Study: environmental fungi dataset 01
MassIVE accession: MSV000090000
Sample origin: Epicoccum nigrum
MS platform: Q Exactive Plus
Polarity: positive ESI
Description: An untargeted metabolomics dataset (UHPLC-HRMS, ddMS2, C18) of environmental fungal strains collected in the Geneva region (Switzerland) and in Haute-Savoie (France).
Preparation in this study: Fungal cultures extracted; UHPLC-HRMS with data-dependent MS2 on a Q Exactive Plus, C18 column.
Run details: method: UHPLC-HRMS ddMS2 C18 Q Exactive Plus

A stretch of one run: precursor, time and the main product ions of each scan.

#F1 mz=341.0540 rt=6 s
Product m/z  rel_int
73.0476  0.417
91.0581  1.000
105.0731  0.024
268.9784  0.183
285.0100  0.337
299.0619  0.025
303.0218  0.025
324.9874  0.055
341.0543  0.465

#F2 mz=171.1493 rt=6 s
Product m/z  rel_int
55.0551  0.136
69.0706  0.024
72.0452  0.537
83.0861  0.157
89.0716  0.610
97.1015  0.019
171.1493  1.000

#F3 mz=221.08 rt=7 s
Product m/z  rel_int
73.0476  0.493
91.0581  1.000
111.0808  0.024
149.0452  0.065
167.0554  0.200
169.0351  0.099
181.0711  0.124
193.1589  0.026
195.0870  0.067

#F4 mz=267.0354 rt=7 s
Product m/z  rel_int
73.0476  0.671
91.0581  1.000
105.0409  0.078
196.0150  0.082
211.0274  0.100
222.9240  0.064
223.0273  0.167
225.0422  0.076
227.0219  0.313
229.0022  0.316
240.9473  0.091
243.0179  0.081
252.9827  0.122

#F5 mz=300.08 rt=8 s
Product m/z  rel_int
73.0476  0.254
74.0470  0.150
74.0509  0.059
75.0445  0.043
91.0580  0.425
92.0568  0.099
92.0620  0.037
93.0547  0.162
135.8259  0.029
225.0229  0.035
226.0245  0.038
226.0443  0.110
227.0410  0.067
228.0415  0.115
229.0199  0.033
268.0000  0.127
268.9960  0.111
269.9974  1.000
282.0533  0.051
284.0506  0.486
285.0286  0.063
286.0290  0.715

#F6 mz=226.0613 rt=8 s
Product m/z  rel_int
73.0475  0.029
74.0472  0.020
75.0442  0.037
91.0578  0.087
208.1555  0.016
209.0313  0.018
210.0117  0.083
210.0307  0.087
211.0094  0.033
212.0091  0.354
226.0623  1.000

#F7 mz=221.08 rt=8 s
Product m/z  rel_int
73.0476  0.508
91.0581  1.000
149.0454  0.044
167.0558  0.169
169.0351  0.084
181.0710  0.106
195.0865  0.044

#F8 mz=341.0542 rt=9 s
Product m/z  rel_int
61.0113  0.039
73.0476  0.427
91.0580  1.000
254.9629  0.021
268.9789  0.244
285.0096  0.281
299.0617  0.026
303.0206  0.042
324.9875  0.046
341.0549  0.483

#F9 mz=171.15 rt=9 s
Product m/z  rel_int
55.0552  0.103
55.0575  0.016
69.0706  0.053
72.0452  0.511
83.0864  0.171
89.0716  0.592
92.0503  0.015
94.0613  0.015
97.1017  0.016
171.1494  1.000

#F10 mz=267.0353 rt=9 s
Product m/z  rel_int
58.0226  0.051
62.9899  0.053
65.9113  0.475
73.0477  0.614
91.0580  1.000
133.9182  0.053
211.0273  0.137
214.9860  0.074
223.0268  0.078
225.0435  0.248
227.0221  0.239
229.0018  0.413
240.9465  0.090
252.9830  0.244

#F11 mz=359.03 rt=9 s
Product m/z  rel_int
73.0475  0.308
91.0580  0.619
146.8492  0.070
319.9654  0.065
325.3837  0.071
344.9765  0.249
359.0280  1.000

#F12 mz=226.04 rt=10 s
Product m/z  rel_int
73.0478  0.019
91.0578  0.051
92.0618  0.013
93.0547  0.033
193.9978  0.010
208.0328  0.015
210.0114  0.076
210.0316  0.060
211.0086  0.037
212.0089  0.215
226.0429  1.000

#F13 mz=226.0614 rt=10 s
Product m/z  rel_int
55.9317  0.012
74.0472  0.017
74.0509  0.013
91.0581  0.057
93.0548  0.021
208.0329  0.020
210.0117  0.072
210.0308  0.125
211.0102  0.020
212.0082  0.243
226.0625  1.000

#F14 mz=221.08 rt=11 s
Product m/z  rel_int
65.9782  0.066
65.9819  0.024
73.0476  0.316
91.0581  1.000
149.0456  0.022
167.0555  0.197
169.0350  0.126
181.0718  0.146
193.1585  0.040
195.0866  0.047

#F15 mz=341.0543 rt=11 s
Product m/z  rel_int
61.0112  0.028
73.0476  0.379
91.0581  1.000
268.9788  0.204
285.0102  0.347
303.0193  0.022
324.9872  0.027
341.0547  0.567

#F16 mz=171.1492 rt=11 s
Product m/z  rel_int
55.0551  0.112
69.0706  0.059
72.0452  0.583
81.0704  0.015
83.0863  0.186
89.0717  0.619
97.1015  0.017
171.1495  1.000

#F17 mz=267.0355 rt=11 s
Product m/z  rel_int
66.9935  0.114
73.0477  0.760
91.0581  1.000
108.0129  0.067
169.9666  0.059
211.0275  0.064
223.0280  0.108
224.0038  0.056
227.0228  0.468
229.0017  0.309
230.9714  0.062
240.9477  0.109
243.0167  0.063
252.9841  0.359
265.0208  0.084

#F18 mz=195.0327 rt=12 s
Product m/z  rel_int
59.9924  0.128
73.0478  0.213
81.0705  0.157
86.0615  0.116
91.0580  0.154
108.0818  0.106
149.0443  0.127
151.0251  0.181
167.0554  0.460
169.0345  1.000
177.1644  0.526
195.0329  0.807

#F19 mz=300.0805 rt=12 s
Product m/z  rel_int
73.0476  0.284
74.0469  0.080
74.0508  0.070
75.0441  0.048
91.0580  0.448
92.0568  0.065
92.0619  0.046
93.0547  0.120
226.0442  0.082
227.0407  0.102
228.0409  0.132
267.9981  0.035
268.9965  0.145
269.9971  1.000
282.0523  0.037
284.0520  0.362
285.0294  0.045
286.0286  0.640
288.0079  0.041

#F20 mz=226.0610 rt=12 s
Product m/z  rel_int
55.0650  0.012
73.0476  0.026
74.0471  0.020
91.0579  0.072
93.0546  0.029
120.0556  0.014
172.0321  0.013
193.1706  0.013
195.9774  0.016
208.0338  0.013
210.0111  0.074
210.0306  0.101
211.0097  0.049
212.0089  0.281
217.9834  0.016
226.0626  1.000

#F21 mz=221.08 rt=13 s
Product m/z  rel_int
65.9797  0.035
65.9835  0.026
73.0476  0.443
91.0581  1.000
149.0453  0.048
167.0557  0.155
169.0354  0.125
181.0718  0.128
195.0871  0.045

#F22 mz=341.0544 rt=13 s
Product m/z  rel_int
61.0113  0.025
73.0476  0.426
91.0580  1.000
268.9786  0.181
285.0100  0.292
299.0630  0.022
324.9879  0.046
341.0546  0.366

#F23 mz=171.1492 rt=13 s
Product m/z  rel_int
53.9400  0.117
55.0551  0.095
55.9353  0.013
65.9109  0.039
69.0707  0.027
70.9426  0.040
72.0452  0.560
72.9379  0.023
83.0863  0.141
86.9739  0.021
88.9531  0.048
89.0716  0.579
90.9484  0.019
103.9401  0.052
111.9688  0.021
121.9507  0.038
126.9558  0.128
144.9663  0.090
147.9684  0.030
171.1494  1.000

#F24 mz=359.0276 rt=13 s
Product m/z  rel_int
73.0476  0.225
91.0579  0.696
101.9610  0.054
281.8221  0.075
297.8165  0.363
313.8109  0.063
325.8101  0.065
335.8549  0.119
353.8072  0.352
359.0286  1.000

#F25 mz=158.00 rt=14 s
Product m/z  rel_int
78.9978  0.148
97.0082  0.493
106.9925  0.274
111.9687  0.023
125.0028  1.000
139.0184  0.049
158.0030  0.026

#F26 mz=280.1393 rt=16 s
Product m/z  rel_int
55.0551  0.021
69.0343  0.039
72.0815  0.172
84.0814  0.109
85.0291  0.033
87.0322  0.047
97.0289  0.037
102.0918  0.022
112.0398  0.045
114.0920  0.035
118.0867  0.130
127.0398  0.034
130.0866  0.066
198.1124  0.053
216.1233  0.281
234.1335  0.095
244.1182  0.286
262.1287  1.000
280.1406  0.083

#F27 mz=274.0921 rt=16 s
Product m/z  rel_int
68.0504  0.053
69.0343  0.038
70.0659  0.035
81.0342  0.064
84.0451  0.343
97.0290  0.887
109.0289  0.149
114.0553  0.141
126.0555  0.038
127.0390  0.063
130.0501  1.000
142.0498  0.160
154.0502  0.087
164.0705  0.101
192.0657  0.174
226.0711  0.292
238.0711  0.882
256.0818  0.440
256.1294  0.042
274.0927  0.200

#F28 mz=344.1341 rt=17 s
Product m/z  rel_int
69.0343  0.036
85.0289  0.040
87.0322  0.037
95.0497  0.038
97.0291  0.042
107.0495  0.077
119.0494  0.088
121.0652  0.036
123.0443  0.131
127.0393  0.032
136.0759  0.134
147.0442  0.049
148.0758  0.135
165.0545  0.089
182.0812  0.144
194.0810  0.040
225.9674  0.028
238.9750  0.058
280.1182  0.163
308.1132  0.247
326.1235  1.000
344.1353  0.127

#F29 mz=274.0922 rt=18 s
Product m/z  rel_int
68.0503  0.066
69.0343  0.037
70.0660  0.078
81.0343  0.070
84.0451  0.400
96.0450  0.032
97.0290  0.820
109.0291  0.135
114.0554  0.110
116.0710  0.038
127.0389  0.064
130.0502  1.000
142.0501  0.167
154.0500  0.108
164.0706  0.097
192.0658  0.193
226.0710  0.315
238.0711  0.807
256.0818  0.467
256.1274  0.034
274.0927  0.224

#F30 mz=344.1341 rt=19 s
Product m/z  rel_int
69.0343  0.032
87.0323  0.028
95.0498  0.034
97.0291  0.065
107.0496  0.088
119.0495  0.098
121.0653  0.041
123.0445  0.146
127.0393  0.041
136.0760  0.130
147.0443  0.047
148.0757  0.137
165.0549  0.106
182.0813  0.115
194.0811  0.063
225.9679  0.028
280.1183  0.180
298.1295  0.038
308.1131  0.273
326.1236  1.000
344.1344  0.126
